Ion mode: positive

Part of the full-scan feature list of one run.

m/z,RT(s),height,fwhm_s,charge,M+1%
453.793,912,4.5e1,4,-,-
538.541,912,3.3e1,4,-,-
548.518,912,3.1e1,11,-,-
586.541,912,2.1e1,8,-,-
101.966,912,2.1e1,17,-,-
221.989,912,6.1e0,4,-,-
506.469,912,2.4e1,12,-,-
167.991,912,2.4e1,3,-,-
618.594,912,2.4e1,13,-,-
556.564,912,1.4e1,5,-,-
179.998,912,9.1e0,5,-,-
480.435,913,2.3e1,3,-,-
508.267,913,1.6e1,3,-,-
336.320,913,1.2e1,7,-,-
142.989,913,4.4e1,4,-,-
543.195,913,1.7e1,5,-,-
112.967,913,1.4e1,5,-,-
566.566,914,4.1e1,3,-,-
101.010,914,4.1e1,27,-,-
510.489,914,3.6e1,4,-,-
536.521,914,3.0e1,7,-,-
574.539,914,2.7e1,10,-,-
590.561,914,2.4e1,9,-,-
482.470,914,2.3e1,7,-,-
138.981,914,4.1e1,8,-,-
578.564,914,3.2e1,11,-,-
520.480,914,2.9e1,6,-,-
494.815,914,2.8e1,3,-,-
117.963,914,2.8e1,23,-,-
341.925,914,1.5e1,4,-,-
660.654,914,1.4e1,3,-,-
105.956,914,1.1e1,3,-,-
102.008,914,6.1e0,4,-,-
621.615,915,1.9e1,4,-,-
380.337,915,1.4e1,3,-,-
508.487,915,2.7e1,5,-,-
602.568,915,2.4e1,7,-,-
593.575,915,1.9e1,6,-,-
638.656,915,1.7e1,3,-,-
523.506,915,1.5e1,6,-,-
357.265,915,1.1e1,4,-,-
647.634,915,1.1e1,4,-,-
453.789,916,4.2e1,10,-,-
524.514,916,4.0e1,4,-,-
648.639,916,1.8e1,3,-,-
113.518,916,1.6e1,14,-,-
178.987,916,1.2e1,4,-,-
540.201,916,1.0e1,4,-,-
114.018,916,3.1e1,11,-,-
512.520,916,2.8e1,7,-,-
549.515,916,1.6e1,15,-,-
113.522,916,1.6e1,4,-,-
147.947,916,1.3e1,5,-,-
158.968,917,3.1e1,5,-,-
591.254,917,2.3e1,5,-,-
103.957,917,2.2e1,8,-,-
125.975,917,2.0e1,3,-,-
546.515,917,1.8e1,4,-,-
287.894,917,1.2e1,6,-,-
289.892,917,1.0e1,4,-,-
686.545,917,7.6e0,5,-,-
582.593,917,2.4e1,18,-,-
608.608,917,2.4e1,4,-,-
314.276,917,1.5e1,5,-,-
429.314,917,1.2e1,3,-,-
201.980,917,9.1e0,5,-,-
548.514,918,3.9e1,3,-,-
245.886,918,3.7e1,5,-,-
592.582,918,3.1e1,10,1,48
507.465,918,1.2e1,4,-,-
109.522,918,1.1e1,6,-,-
490.424,918,1.1e1,4,-,-
484.375,918,9.1e0,7,-,-
156.995,918,2.0e1,7,-,-
124.963,918,1.7e1,12,-,-
551.547,918,1.7e1,4,-,-
445.317,918,1.2e1,4,-,-
163.999,919,2.1e1,3,-,-
650.646,919,1.7e1,5,-,-
661.645,919,1.2e1,4,-,-
285.907,919,8.1e0,4,-,-
124.086,919,7.1e0,9,-,-
510.496,919,3.6e1,5,-,-
522.497,919,3.2e1,14,-,-
596.603,919,2.6e1,5,-,-
532.473,919,2.5e1,6,-,-
494.468,919,2.4e1,6,-,-
551.540,919,1.7e1,5,-,-
927.264,919,1.5e1,3,-,-
634.634,920,2.8e1,9,-,-
563.533,920,2.0e1,4,-,-
258.912,920,1.1e1,3,-,-
552.550,920,4.3e1,8,-,-
534.499,920,2.8e1,11,-,-
505.245,920,2.5e1,3,-,-
137.969,920,2.4e1,14,-,-
591.574,920,1.7e1,8,-,-
354.934,920,1.0e1,5,-,-
102.512,920,1.0e1,3,-,-
538.543,921,4.1e1,7,-,-
539.531,921,2.8e1,4,-,-
159.971,921,1.0e1,6,-,-
660.642,921,2.0e1,5,-,-
580.207,921,1.2e1,3,-,-
633.619,921,1.0e1,5,-,-
149.025,921,9.1e0,5,-,-
608.622,922,2.9e1,7,-,-
137.965,922,2.4e1,17,-,-
504.447,922,1.4e1,4,-,-
109.520,922,1.2e1,2,-,-
138.978,922,4.1e1,18,-,-
562.535,922,3.5e1,11,-,-
554.568,922,3.4e1,3,-,-
284.914,922,3.3e1,10,-,-
560.508,922,3.3e1,4,-,-
590.570,922,3.0e1,6,-,-
588.539,922,1.9e1,3,-,-
102.509,922,1.2e1,10,-,-
125.975,922,1.1e1,6,-,-
291.886,922,9.3e0,8,-,-
469.437,922,9.1e0,2,-,-
566.562,923,3.6e1,5,-,-
604.580,923,3.3e1,5,-,-
154.968,923,1.7e1,3,-,-
619.605,923,1.5e1,7,-,-
109.026,923,6.1e0,5,-,-
552.547,923,4.1e1,3,-,-
540.545,923,4.1e1,7,-,-
620.609,923,3.2e1,17,1,58
618.587,923,3.1e1,3,-,-
441.324,923,2.8e1,3,-,-
758.607,923,1.1e1,4,-,-
563.534,924,1.6e1,4,-,-
611.616,924,1.5e1,4,-,-
536.515,924,4.0e1,8,1,51
526.534,924,3.2e1,6,-,-
313.905,924,2.4e1,8,-,-
401.297,924,1.8e1,5,-,-
564.551,925,4.8e1,17,-,-
146.982,925,3.1e1,21,-,-
496.488,925,2.7e1,5,-,-
644.594,925,2.2e1,3,-,-
508.263,925,1.7e1,5,-,-
564.538,925,3.8e1,6,-,-
508.492,925,3.1e1,4,-,-
427.286,925,2.2e1,5,-,-
553.554,925,1.8e1,3,-,-
523.501,925,1.5e1,4,-,-
201.976,925,1.4e1,3,-,-
659.632,925,1.1e1,5,-,-
651.680,925,1.0e1,4,-,-
543.215,925,8.1e0,6,-,-
180.003,925,8.0e0,3,-,-
165.993,926,4.6e1,21,-,-
568.575,926,3.6e1,3,-,-
163.989,926,2.3e1,6,-,-
605.583,926,2.2e1,7,-,-
660.632,926,1.8e1,6,-,-
521.475,926,1.2e1,3,-,-
145.959,927,4.0e1,3,-,-
457.351,927,1.3e1,5,-,-
453.782,927,4.0e1,6,-,-
622.626,927,3.2e1,6,-,-
616.585,927,2.7e1,5,-,-
595.598,927,2.0e1,4,-,-
532.475,927,1.9e1,2,-,-
380.339,927,1.2e1,5,-,-
246.873,927,1.0e1,4,-,-
592.577,928,4.5e1,6,-,-
630.603,928,1.9e1,6,-,-
507.477,928,1.6e1,12,-,-
109.020,928,9.1e0,5,-,-
550.533,929,4.7e1,14,-,-
508.489,929,3.2e1,15,-,-
632.614,929,2.7e1,4,-,-
520.494,929,2.4e1,5,-,-
558.501,929,1.5e1,8,-,-
124.966,929,1.4e1,4,-,-
128.958,929,1.2e1,7,-,-
552.544,929,4.7e1,4,-,-
574.541,929,3.2e1,4,-,-
532.487,929,2.0e1,6,-,-
470.474,929,1.3e1,4,-,-
536.511,930,4.5e1,3,-,-
512.506,930,2.7e1,5,-,-
607.611,930,2.0e1,4,-,-
927.238,930,1.8e1,5,-,-
639.647,930,1.2e1,4,-,-
102.129,930,1.2e1,10,-,-
604.563,931,2.9e1,4,-,-
385.293,931,1.1e1,5,-,-
486.509,931,9.1e0,3,-,-
510.503,931,4.5e1,5,-,-
568.583,931,3.3e1,6,-,-
117.959,931,2.2e1,6,-,-
662.642,931,2.1e1,7,-,-
633.613,931,2.1e1,4,-,-
228.198,931,1.1e1,4,-,-
618.584,932,3.8e1,3,-,-
622.618,932,3.1e1,4,-,-
574.522,932,3.0e1,5,-,-
101.010,932,3.0e1,17,-,-
494.465,932,2.6e1,8,-,-
565.556,932,2.4e1,5,-,-
112.970,932,1.5e1,4,-,-
639.174,932,1.2e1,5,-,-
643.596,932,1.1e1,9,-,-
499.513,932,8.8e0,6,-,-
512.522,932,3.6e1,5,-,-
560.507,932,2.9e1,6,-,-
650.657,932,2.6e1,9,-,-
114.021,932,2.1e1,5,-,-
492.449,932,1.9e1,3,-,-
527.536,932,1.8e1,7,-,-
707.468,932,8.6e0,5,-,-
102.511,932,8.0e0,5,-,-
616.566,933,3.4e1,5,-,-
632.611,933,3.3e1,10,-,-
103.960,933,2.2e1,8,-,-
589.541,933,1.9e1,6,-,-
154.997,933,1.4e1,5,-,-
540.542,933,4.4e1,9,-,-
591.559,933,1.9e1,5,-,-
690.677,933,1.9e1,7,-,-
284.910,934,2.5e1,7,-,-
660.642,934,2.5e1,11,-,-
300.898,934,1.2e1,4,-,-
115.967,934,4.5e1,18,-,-
606.596,934,3.9e1,7,-,-
453.794,934,3.1e1,6,-,-
616.577,934,2.6e1,8,-,-
621.610,934,2.5e1,9,-,-
137.967,934,2.0e1,5,-,-
535.506,934,1.6e1,8,-,-
525.519,934,1.4e1,5,-,-
244.894,934,1.3e1,4,-,-
509.474,934,1.2e1,4,-,-
443.328,935,1.8e1,5,-,-
686.645,935,1.6e1,6,-,-
583.599,935,1.5e1,6,-,-
505.261,935,1.4e1,4,-,-
550.529,935,4.8e1,10,-,-
101.509,935,3.6e1,11,-,-
548.527,935,3.4e1,4,-,-
494.807,935,2.0e1,8,-,-
156.994,935,2.0e1,6,-,-
114.015,935,1.9e1,4,-,-
482.460,935,1.9e1,7,-,-
100.960,935,1.8e1,3,-,-
684.646,935,1.3e1,4,-,-
136.020,935,9.6e0,3,-,-
604.583,936,4.5e1,4,-,-
140.962,936,3.1e1,6,-,-
551.536,936,2.8e1,6,-,-
511.486,936,1.3e1,6,-,-
590.561,936,4.5e1,6,-,-
574.532,936,3.2e1,7,-,-
658.612,936,2.9e1,3,1,28
715.202,936,1.7e1,5,-,-
622.627,937,3.6e1,3,-,-
245.881,937,2.7e1,4,-,-
648.638,937,2.6e1,10,-,-
498.497,937,2.5e1,5,-,-
650.649,937,2.4e1,3,-,-
528.538,937,1.7e1,10,-,-
101.963,937,1.5e1,5,-,-
637.648,937,1.5e1,3,-,-
636.627,937,2.8e1,6,-,-
500.521,937,1.5e1,5,-,-
504.443,937,1.5e1,6,-,-
102.127,937,1.5e1,7,-,-
436.387,937,1.1e1,6,-,-
170.098,937,9.1e0,3,-,-
652.672,938,2.0e1,11,-,-
523.511,938,1.9e1,5,-,-
498.505,938,2.6e1,22,-,-
599.414,938,2.1e1,3,-,-
715.188,938,2.0e1,5,-,-
114.019,938,1.6e1,9,-,-
670.640,938,1.2e1,4,-,-
109.519,938,1.0e1,6,-,-
145.956,939,4.2e1,10,-,-
540.556,939,3.7e1,10,-,-
510.502,939,3.4e1,5,-,-
596.609,939,2.8e1,4,-,-
635.630,939,1.9e1,4,-,-
167.986,939,1.3e1,4,-,-
576.545,939,4.6e1,6,1,44
617.430,939,2.1e1,4,-,-
600.415,939,2.1e1,4,-,-
103.953,939,1.6e1,6,-,-
117.960,939,1.4e1,5,-,-
612.648,939,1.4e1,4,-,-
380.335,939,1.2e1,3,-,-
494.483,940,2.1e1,5,-,-
647.627,940,1.9e1,16,-,-
691.686,940,1.1e1,4,-,-
125.974,940,8.8e0,4,-,-
658.490,940,8.1e0,3,-,-
562.526,940,3.9e1,4,1,56
574.525,940,3.4e1,5,-,-
537.519,940,2.7e1,7,-,-
623.631,940,2.0e1,4,-,-
631.586,940,1.6e1,7,-,-
795.540,940,1.5e1,4,-,-
172.990,940,9.1e0,4,-,-
590.573,941,4.3e1,6,-,-
313.268,941,3.0e1,5,-,-
582.593,941,3.0e1,10,-,-
553.548,941,2.4e1,5,-,-
140.965,941,3.2e1,11,-,-
506.467,941,2.5e1,9,-,-
154.966,941,1.2e1,5,-,-
589.547,941,1.2e1,4,-,-
113.517,941,1.1e1,7,-,-
618.588,942,3.7e1,7,-,-
560.517,942,3.4e1,6,-,-
581.582,942,2.8e1,5,-,-
610.616,942,2.7e1,5,-,-
555.565,942,2.5e1,6,-,-
544.515,942,1.1e1,4,-,-
648.630,942,2.8e1,5,-,-
284.912,942,2.7e1,5,-,-
163.990,942,2.2e1,4,-,-
514.542,942,1.3e1,5,-,-
758.566,942,1.2e1,5,-,-
608.616,943,4.2e1,3,-,-
660.651,943,2.9e1,5,-,-
520.491,943,2.9e1,5,-,-
558.502,943,2.2e1,6,-,-
109.521,943,1.6e1,6,-,-
522.504,943,3.6e1,5,-,-
245.881,943,3.1e1,4,-,-
453.788,943,2.8e1,7,-,-
158.971,943,2.4e1,6,-,-
340.367,943,2.1e1,5,-,-
799.536,943,1.6e1,6,-,-
110.521,943,1.3e1,7,-,-
638.668,944,2.7e1,7,-,-
630.604,944,2.5e1,6,-,-
509.350,944,1.9e1,4,-,-
548.522,944,4.1e1,7,-,-
632.599,944,3.0e1,6,-,-
158.966,944,3.0e1,7,-,-
619.599,944,2.4e1,7,-,-
642.600,944,1.7e1,4,-,-
112.086,944,1.4e1,5,-,-
521.470,944,1.4e1,4,-,-
534.502,945,3.8e1,12,-,-
624.630,945,2.9e1,6,-,-
595.599,945,2.6e1,9,-,-
591.569,945,2.4e1,4,-,-
492.450,945,1.5e1,7,-,-
619.428,945,1.3e1,5,-,-
496.485,945,2.5e1,5,-,-
482.478,945,2.1e1,5,-,-
664.663,945,1.9e1,6,-,-
841.522,945,1.6e1,3,-,-
163.991,946,2.0e1,4,-,-
688.665,946,1.8e1,3,-,-
636.635,946,3.7e1,4,-,-
494.463,946,2.2e1,5,-,-
632.616,947,2.8e1,3,-,-
662.657,947,2.6e1,5,-,-
605.577,947,2.0e1,3,-,-
511.507,947,1.9e1,5,-,-
217.105,947,1.7e1,4,-,-
549.509,947,1.7e1,6,-,-
698.663,947,1.2e1,4,-,-
524.515,947,4.8e1,4,-,-
145.959,947,2.7e1,6,-,-
574.532,948,3.6e1,4,-,-
650.657,948,3.6e1,8,-,-
507.280,948,3.0e1,5,-,-
241.888,948,3.0e1,9,-,-
595.583,948,2.7e1,6,-,-
506.472,948,2.3e1,5,-,-
136.026,948,1.3e1,4,-,-
677.679,948,1.0e1,7,-,-
622.640,948,4.4e1,7,-,-
588.540,948,3.9e1,6,-,-
637.633,948,2.6e1,5,-,-
495.461,948,1.5e1,6,-,-
327.259,948,9.1e0,4,-,-
536.512,949,4.7e1,4,1,54
562.526,949,4.6e1,7,-,-
553.553,949,3.4e1,4,-,-
539.524,949,2.9e1,4,-,-
523.494,949,2.4e1,5,-,-
357.256,949,1.9e1,6,-,-
625.669,949,1.6e1,6,-,-
582.587,949,4.2e1,4,-,-
546.494,949,3.2e1,27,-,-
508.486,949,3.0e1,5,-,-
644.607,949,2.7e1,14,-,-
642.583,949,2.2e1,3,-,-
555.561,949,2.0e1,3,-,-
676.659,949,1.7e1,4,-,-
137.966,949,1.5e1,7,-,-
109.521,949,1.1e1,7,-,-
